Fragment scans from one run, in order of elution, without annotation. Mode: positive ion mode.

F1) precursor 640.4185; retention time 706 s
108.089:51 158.975:46 189.097:46 226.974:100 227.147:51 259.135:51 283.285:71 284.303:62 299.010:67 362.954:61 364.957:66 437.182:47 437.282:53 466.112:47 471.019:47 511.325:63 569.372:57 600.417:56 603.958:51 637.451:65 637.975:57 638.574:54

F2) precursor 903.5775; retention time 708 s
128.163:8 158.960:12 226.950:100 283.257:8 305.804:10 318.263:10 362.927:30 430.905:19 446.878:9 498.897:17 501.415:10 515.254:8 566.881:18 634.871:24 661.310:17 702.852:35 770.853:16 770.945:8 805.826:8 838.868:13 901.543:9 903.568:39

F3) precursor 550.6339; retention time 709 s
132.986:33 155.067:34 256.262:38 265.959:30 271.204:36 272.313:36 287.148:33 298.338:31 441.231:33 456.411:33 465.229:31 481.254:100 481.497:35 482.258:33 483.250:46 492.547:34 503.240:36 508.537:58 547.335:43 548.262:38 548.357:30 548.583:31

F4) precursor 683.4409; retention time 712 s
147.067:5 158.059:5 197.970:6 225.035:6 226.949:9 240.905:5 285.013:6 299.059:5 301.198:5 305.165:5 321.129:5 341.032:6 354.275:5 382.419:5 429.082:7 458.849:6 478.270:6 613.342:7 615.560:5 647.378:5 681.422:7 683.435:100

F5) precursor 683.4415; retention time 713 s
158.963:11 189.132:5 221.081:5 226.948:16 243.927:4 266.997:7 269.012:5 283.268:4 341.025:4 342.026:5 345.918:4 362.931:5 381.131:4 430.915:5 494.573:5 495.281:5 495.574:6 534.227:4 664.479:4 681.418:8 681.592:4 683.435:100

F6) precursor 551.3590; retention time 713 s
215.085:8 226.945:12 239.093:8 256.264:11 283.044:8 287.154:8 296.329:8 298.316:8 300.296:10 309.148:8 381.248:8 481.259:37 482.258:11 483.255:12 494.565:8 506.560:8 508.539:19 535.562:8 548.579:8 549.359:8 549.450:11 551.355:100

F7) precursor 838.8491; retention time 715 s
126.132:7 135.096:8 154.026:8 158.963:24 226.950:100 227.953:25 276.975:8 291.232:7 294.936:11 298.962:8 362.926:21 375.818:7 401.936:9 430.914:42 494.567:10 498.897:8 499.903:10 566.889:52 634.870:23 702.860:27 770.859:9 771.472:21

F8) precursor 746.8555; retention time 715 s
693.349:7 694.347:2 709.379:100 710.383:30 711.380:14 746.847:4

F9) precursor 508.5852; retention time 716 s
111.111:40 120.991:44 149.021:42 224.175:41 240.263:58 256.262:60 257.303:55 260.114:50 268.296:42 284.291:61 339.349:43 379.908:41 381.185:58 437.229:100 439.241:40 441.293:54 463.253:47 465.519:42 466.502:57 469.323:49 506.529:79 506.565:55

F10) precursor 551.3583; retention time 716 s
140.082:8 158.969:8 199.096:8 210.114:8 256.260:8 264.923:8 284.306:9 310.314:10 345.200:8 354.102:8 383.228:8 465.240:8 481.261:29 481.325:8 482.271:13 508.542:26 509.555:22 532.469:8 548.570:25 549.203:13 549.327:14 551.354:100

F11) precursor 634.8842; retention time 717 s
158.963:51 172.947:10 209.110:9 226.949:40 234.158:8 235.130:21 294.931:11 295.937:8 298.964:8 326.341:8 362.922:100 430.909:73 431.905:16 431.938:8 479.958:9 498.896:12 537.915:9 569.314:10 600.345:8 618.420:12 631.492:13 632.151:8

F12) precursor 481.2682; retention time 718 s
158.961:48 159.968:54 189.011:48 213.002:54 228.228:52 242.284:84 242.926:49 243.947:47 271.313:51 284.293:48 301.167:67 308.332:49 322.016:48 342.272:63 348.148:69 411.725:67 413.230:54 442.257:65 442.295:54 461.165:52 478.522:79 479.243:100

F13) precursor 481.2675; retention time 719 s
158.960:51 160.139:38 162.932:38 169.078:34 217.053:32 238.242:28 246.062:28 254.288:31 279.839:36 315.155:29 336.343:30 371.168:32 395.130:33 397.162:28 405.283:28 411.724:33 441.291:100 442.292:43 478.279:59 478.780:36 479.251:32 479.529:54

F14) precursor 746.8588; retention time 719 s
200.945:3 226.948:3 243.940:3 265.964:2 362.929:2 481.270:2 653.316:3 693.344:2 694.342:4 709.375:100 710.381:31 711.374:13

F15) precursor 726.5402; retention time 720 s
119.084:66 120.086:22 161.012:21 171.093:19 197.980:19 200.948:21 226.949:100 243.960:25 253.887:20 291.234:19 357.133:21 456.828:26 488.652:20 574.332:21 641.338:29 681.473:32 681.518:33 682.489:30 685.432:92 686.445:46 722.500:25 723.488:21

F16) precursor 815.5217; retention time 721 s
122.092:8 226.949:35 265.950:13 294.685:9 362.924:14 378.937:10 395.198:8 420.914:9 422.832:9 429.290:10 430.912:17 486.902:8 494.561:10 498.904:9 597.796:9 609.405:8 676.880:9 705.842:10 749.470:8 811.790:8 813.485:19 815.512:100

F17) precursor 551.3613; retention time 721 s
166.085:22 215.087:35 227.957:24 273.158:24 281.941:22 282.313:32 296.283:21 333.950:23 401.961:22 458.254:21 481.254:100 482.261:37 492.546:27 503.247:22 505.281:24 508.540:75 509.542:42 548.318:24 548.363:27 548.392:36 548.585:22 549.353:32

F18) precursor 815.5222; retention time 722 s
139.123:8 150.128:9 173.080:12 221.116:10 226.949:26 259.915:8 292.241:10 301.165:10 347.310:8 347.912:8 362.927:9 430.926:10 459.415:9 474.949:8 477.025:10 515.914:8 576.926:8 630.268:8 634.891:9 813.481:13 813.682:9 815.511:100

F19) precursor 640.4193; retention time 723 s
129.993:54 136.115:43 158.961:100 255.226:45 299.086:44 300.978:83 301.176:62 301.220:53 369.012:48 371.206:61 380.823:45 395.374:42 418.946:45 437.133:57 441.217:50 466.283:49 497.270:72 498.883:50 570.315:78 637.383:55 637.505:70 638.364:52

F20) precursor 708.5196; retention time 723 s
158.961:18 226.951:14 265.962:9 301.178:11 383.140:10 397.074:8 402.938:10 437.150:9 439.206:36 495.267:85 496.267:28 497.276:16 551.327:88 552.329:38 553.338:9 607.388:19 608.391:15 663.452:75 664.456:35 665.453:8 665.468:9 708.514:100

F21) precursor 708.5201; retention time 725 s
158.967:2 226.949:4 301.176:3 362.933:2 383.137:6 439.201:18 440.204:8 441.209:2 494.561:3 495.265:100 495.463:2 496.265:30 497.270:6 551.325:50 552.330:24 553.332:5 607.387:26 608.392:12 663.452:71 664.457:36 665.460:11 666.459:4

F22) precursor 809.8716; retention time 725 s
130.856:9 134.020:9 135.101:21 149.121:10 150.126:100 151.126:24 158.959:11 217.083:10 226.949:55 265.966:13 301.151:10 301.175:11 430.905:11 442.271:10 495.572:10 537.909:13 605.899:11 605.958:11 634.853:10 673.888:11 702.868:9 808.184:9

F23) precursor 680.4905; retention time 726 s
158.963:6 243.939:6 304.979:5 383.141:8 430.918:10 439.199:25 440.199:9 441.213:6 495.264:100 496.269:33 497.273:13 551.327:28 552.328:12 553.330:5 607.389:14 608.392:6 609.405:7 614.342:5 663.450:83 664.455:60 665.458:10 666.469:6

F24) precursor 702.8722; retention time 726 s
159.003:17 205.121:5 227.007:54 266.028:8 279.132:5 363.016:29 402.035:8 431.019:100 432.027:12 433.003:5 439.309:11 495.385:45 499.023:28 551.466:21 567.029:15 568.033:7 607.542:16 636.043:7 663.617:91 685.604:5 686.649:6 699.697:5

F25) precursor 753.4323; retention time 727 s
94.087:23 130.019:6 159.003:16 227.007:29 419.354:12 461.337:6 632.557:6 663.629:7 683.607:6 684.610:8 685.604:100 686.609:69 687.611:19 688.622:7 707.598:6 709.552:31 710.564:17 711.555:38 712.557:22 713.562:6 750.678:6 750.744:7

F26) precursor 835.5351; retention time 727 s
159.002:7 171.101:6 173.119:100 174.124:8 176.184:9 206.180:4 227.006:47 228.010:7 295.011:6 363.015:11 410.098:4 431.013:12 499.026:15 567.028:22 597.184:5 613.577:4 635.033:4 686.593:4 703.052:12 771.027:5 771.679:5 832.648:4

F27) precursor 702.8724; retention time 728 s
159.044:13 227.065:58 266.096:11 295.091:14 340.352:7 363.106:28 365.104:8 383.328:12 402.133:9 431.129:60 439.422:32 495.511:86 496.520:8 499.143:10 551.604:39 567.170:12 568.184:9 599.317:7 607.691:17 631.905:7 635.196:12 663.786:100

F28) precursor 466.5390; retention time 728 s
127.096:26 159.040:49 165.093:30 167.218:26 198.075:23 227.065:56 260.997:31 266.094:36 329.094:25 337.333:24 361.942:25 397.328:25 399.426:25 400.446:24 407.066:36 443.662:23 463.509:100 463.739:34 464.007:91 464.425:26 464.482:25 464.759:39

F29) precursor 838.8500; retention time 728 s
173.164:100 174.170:15 175.207:7 179.171:4 227.065:50 291.343:5 295.090:8 299.260:4 363.107:10 364.101:6 431.126:8 499.152:4 567.167:10 569.170:5 606.208:5 635.191:5 685.779:6 701.777:4 703.207:13 771.233:5 771.879:5 821.133:4

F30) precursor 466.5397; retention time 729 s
130.054:22 159.046:45 166.148:23 227.061:35 228.063:22 266.097:96 284.953:26 334.967:24 383.350:25 447.520:19 463.436:23 463.503:92 463.532:73 464.011:100 464.513:36 464.543:44 464.749:47 465.018:24 466.540:23

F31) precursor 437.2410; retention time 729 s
159.046:51 184.971:57 227.075:54 253.000:62 301.308:46 301.356:100 321.040:65 333.406:47 371.370:44 434.487:72 435.535:52 435.660:56

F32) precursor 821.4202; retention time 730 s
158.173:8 160.192:7 161.189:7 227.064:23 327.118:7 353.134:7 367.131:7 431.123:10 485.217:7 569.742:9 583.178:7 616.150:7 653.689:11 685.779:100 686.780:41 687.778:12 690.223:8 703.220:8 745.358:7 795.246:8 817.931:18 819.865:7

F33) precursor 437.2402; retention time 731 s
181.105:35 184.953:41 195.136:38 252.963:29 301.277:100 302.294:44 320.977:39 322.963:39 331.371:42 352.236:39 393.330:48 406.342:35 434.444:43 435.366:28 435.432:38

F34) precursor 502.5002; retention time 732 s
121.060:38 129.994:31 158.990:40 162.025:32 184.904:50 226.971:40 227.977:32 228.975:58 253.148:31 265.989:45 301.201:67 333.149:31 353.018:32 362.969:38 371.189:31 430.969:31 437.185:41 437.276:88 443.278:34 459.259:41 459.320:31 500.563:100

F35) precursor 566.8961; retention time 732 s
143.986:7 155.083:7 158.979:49 176.916:8 226.973:100 253.179:7 285.326:7 292.985:9 294.966:16 295.971:7 362.961:63 363.965:10 430.953:32 435.057:7 498.948:10 506.605:7 520.638:7 526.984:12 529.372:9 530.593:11 563.369:7 564.657:18

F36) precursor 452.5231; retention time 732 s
90.980:73 122.105:58 125.103:90 179.008:65 182.979:72 209.054:72 223.992:70 257.323:68 265.990:60 283.198:72 287.158:58 300.356:58 309.000:100 314.369:58 315.195:80 317.923:73 324.053:83 385.135:68 396.395:75 418.287:68 419.395:68 450.110:62

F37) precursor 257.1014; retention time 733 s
120.996:99 122.955:57 134.982:79 159.132:58 173.121:58 181.199:52 214.141:65 226.166:47 239.174:56 255.230:100

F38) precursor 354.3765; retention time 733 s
158.170:62 158.978:83 174.118:55 187.077:72 188.084:100 216.941:58 228.161:72 285.087:75 309.133:61 352.214:69 352.319:62

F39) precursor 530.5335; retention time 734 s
120.998:3 158.963:5 177.118:3 203.781:3 226.950:17 228.954:4 257.262:3 291.191:3 303.116:3 345.962:3 363.159:4 430.918:3 441.171:2 447.906:3 460.214:2 463.276:2 464.249:3 482.519:5 527.299:4 528.388:2 528.558:5 530.526:100

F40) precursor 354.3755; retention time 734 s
92.981:7 102.092:7 126.909:8 139.118:10 159.172:7 187.057:8 226.946:11 277.946:12 284.297:8 314.186:7 336.360:8 354.372:100

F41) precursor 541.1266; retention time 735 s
198.002:15 226.971:30 265.197:17 265.988:29 281.083:16 282.083:16 333.997:15 363.968:18 377.175:15 401.969:21 469.976:16 502.546:100 503.543:27 506.166:24 508.598:19 509.599:22 538.343:16 538.622:25 538.643:23 538.658:35 539.335:18 539.371:32

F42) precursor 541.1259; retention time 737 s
97.125:15 133.010:13 205.153:13 271.036:13 280.963:13 405.230:14 453.316:14 457.253:14 459.042:15 471.321:18 502.600:100 503.603:46 508.663:30 520.652:14 520.690:16 529.563:14 537.685:16 538.660:26 538.699:31 539.378:13 539.412:19 539.513:13

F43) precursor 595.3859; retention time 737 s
111.065:23 148.046:27 172.097:25 199.178:22 226.999:50 229.143:21 253.927:30 259.165:28 279.253:58 301.239:26 317.273:26 331.233:21 363.008:22 390.949:25 459.033:21 525.392:100 530.635:34 538.681:27 547.373:21 592.495:23 593.498:38 593.611:22

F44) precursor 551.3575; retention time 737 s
122.123:16 186.134:12 253.271:13 284.352:12 295.196:15 309.335:11 331.248:13 347.258:14 356.311:15 442.381:11 463.330:12 481.358:67 482.366:11 503.348:21 506.663:23 508.517:11 509.654:100 510.656:17 548.464:13 548.686:20 549.377:12 549.451:16

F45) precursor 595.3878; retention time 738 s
129.999:37 158.981:41 217.132:41 226.976:46 227.155:40 254.306:38 256.984:61 279.220:94 282.344:59 320.905:46 331.199:38 456.887:53 525.336:100 526.347:60 547.322:38 553.301:40 553.510:66 563.649:42 564.420:38 592.940:38 593.529:48 593.670:38

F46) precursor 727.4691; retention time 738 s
98.105:7 122.109:12 160.984:7 226.975:9 243.144:7 246.123:7 252.911:9 286.151:7 303.303:8 362.956:7 413.912:7 474.989:7 496.328:8 496.860:7 521.926:7 685.503:100 686.506:47 687.519:22 688.516:8 717.396:8 724.708:7 727.470:7

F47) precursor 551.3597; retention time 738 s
111.062:7 139.102:5 144.097:6 158.990:5 254.310:10 285.326:5 298.373:5 301.206:8 305.004:5 326.365:5 414.787:6 439.257:5 464.565:6 481.310:10 482.310:5 482.589:5 484.318:5 507.583:5 508.594:100 509.600:44 548.414:5 549.620:6

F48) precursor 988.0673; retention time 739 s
158.981:15 216.947:13 226.972:38 227.218:7 294.959:11 307.292:8 336.953:8 389.087:7 430.955:21 480.559:100 481.562:48 482.571:8 494.671:8 498.951:10 508.595:98 509.602:29 510.600:8 719.926:9 751.605:8 757.894:8 833.571:8 983.768:10

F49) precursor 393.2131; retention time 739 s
122.113:24 144.155:24 157.143:32 158.978:100 158.998:19 175.975:23 226.976:76 231.103:25 240.010:26 256.986:25 275.188:31 309.152:20 311.122:18 325.101:21 346.828:22 350.310:19 362.723:20 376.159:19 391.176:19 391.228:23 391.315:20 391.696:26

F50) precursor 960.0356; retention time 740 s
226.973:23 227.974:10 294.961:10 301.202:6 339.109:7 368.993:6 378.331:6 405.011:8 430.956:11 452.849:7 453.391:7 455.346:7 457.367:10 480.562:100 481.563:31 482.565:8 483.585:7 522.623:6 534.318:7 566.941:8 593.334:8 702.931:7

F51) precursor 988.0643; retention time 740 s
162.026:8 181.076:9 226.973:43 231.112:9 301.210:10 311.958:9 362.964:15 372.996:9 430.961:8 445.038:10 472.936:8 480.562:68 481.565:26 482.564:14 508.595:100 509.602:49 537.982:9 540.951:8 810.948:9 861.653:8 872.943:8 984.161:11

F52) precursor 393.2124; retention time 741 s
100.868:19 130.009:22 144.138:23 158.979:100 169.997:18 206.114:22 219.165:24 220.156:17 226.970:44 257.097:34 261.165:18 277.134:18 296.741:17 299.890:22 313.202:18 315.040:25 325.268:17 326.098:19 327.255:20 390.305:24 391.232:43 391.307:42

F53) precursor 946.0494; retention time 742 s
226.976:100 265.990:89 268.998:44 270.020:33 301.201:40 312.339:31 333.989:29 362.963:43 387.027:29 430.964:38 441.339:62 455.192:35 469.979:31 480.564:36 523.642:35 542.006:33 566.942:31 606.960:28 673.954:44 741.940:60 769.588:28 816.596:29

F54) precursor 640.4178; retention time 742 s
123.100:14 136.110:15 137.104:14 146.091:12 163.121:12 197.981:14 226.949:13 228.960:13 265.957:12 271.169:12 301.176:20 333.173:12 401.936:26 437.148:16 469.202:13 480.518:12 532.396:13 558.321:14 569.308:28 570.317:20 638.668:16 640.413:100

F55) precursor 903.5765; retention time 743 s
158.963:22 226.951:100 294.936:11 320.889:10 362.924:27 363.926:11 396.419:37 397.421:23 430.913:19 466.532:10 494.563:9 498.894:10 521.251:10 566.879:9 574.239:10 634.875:33 702.858:15 770.853:22 771.830:10 838.814:11 897.122:9 903.571:52

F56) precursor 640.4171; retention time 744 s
132.993:50 158.963:39 158.985:48 171.065:39 197.971:82 216.921:45 226.947:100 252.729:47 257.076:43 265.955:46 283.260:39 304.086:60 349.784:40 362.932:57 430.897:51 437.152:68 469.243:43 502.492:41 569.314:58 610.461:39 637.394:48 638.426:41

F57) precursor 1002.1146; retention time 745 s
115.088:10 226.950:29 256.955:10 294.938:10 362.921:24 430.904:20 466.531:16 467.557:12 494.560:100 495.568:54 496.567:10 498.898:10 522.597:29 523.589:16 566.896:14 634.891:10 684.864:10 692.904:9 702.867:15 870.727:9 902.318:10 933.942:10

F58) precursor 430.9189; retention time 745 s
158.980:18 226.974:100 227.974:3 228.976:3 311.330:4 362.963:6 429.215:4 429.240:2 429.322:4 429.363:12

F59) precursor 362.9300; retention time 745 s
57.936:5 156.012:6 158.979:53 159.015:6 159.981:6 226.974:100 227.974:9 265.164:5 295.189:7 297.144:6 329.303:6 360.255:7 360.875:6 361.152:5 361.185:12 361.267:9

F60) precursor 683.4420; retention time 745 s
174.950:29 214.139:29 221.115:32 226.975:100 253.897:33 265.988:49 304.918:31 316.208:31 410.223:30 422.926:28 430.951:65 432.977:31 439.208:31 456.881:30 466.358:27 486.349:31 566.943:27 568.935:33 607.506:31 613.400:54 625.420:27 667.654:27

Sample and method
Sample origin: Cyanobacteria
Mass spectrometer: maXis
Preparation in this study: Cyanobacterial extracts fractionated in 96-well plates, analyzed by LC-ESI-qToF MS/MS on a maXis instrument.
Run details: method: LC-ESI-qToF MS/MS, maXis
Data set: Cyanobacteria
